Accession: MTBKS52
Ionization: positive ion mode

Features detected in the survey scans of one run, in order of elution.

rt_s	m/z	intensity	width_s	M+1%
1085	165.986	1.0e1	6	-
1085	420.801	9.1e0	6	-
1086	318.791	3.1e1	11	-
1086	131.975	2.4e1	9	-
1086	110.521	1.9e1	4	-
1086	129.961	1.5e1	3	-
1086	127.455	8.1e0	7	-
1086	361.806	2.2e1	6	-
1086	286.880	9.1e0	8	-
1087	305.899	2.3e1	7	-
1087	188.956	4.1e0	4	-
1087	109.022	6.8e0	5	-
1087	124.958	6.1e0	6	-
1087	718.531	5.1e0	4	-
1088	230.901	1.3e1	4	-
1088	117.938	2.0e1	4	-
1088	552.629	1.0e1	4	-
1089	304.895	3.1e1	4	-
1089	305.904	1.8e1	7	-
1089	149.959	1.6e1	6	-
1089	398.775	6.1e0	4	-
1090	171.993	2.7e1	4	-
1090	247.869	1.7e1	7	-
1090	169.978	1.6e1	3	-
1090	261.884	1.5e1	6	-
1090	110.524	1.0e1	5	-
1090	271.904	9.1e0	6	-
1091	512.818	1.9e1	5	-
1091	185.984	1.7e1	2	-
1091	149.950	1.3e1	4	-
1091	140.953	1.2e1	6	-
1091	127.460	6.1e0	3	-
1091	103.953	5.1e0	3	-
1092	263.869	3.7e1	4	-
1092	101.967	6.1e0	9	-
1092	178.988	4.1e0	6	-
1092	143.961	3.8e1	6	-
1092	126.972	1.7e1	3	-
1092	140.999	9.6e0	4	-
1092	109.019	7.1e0	6	-
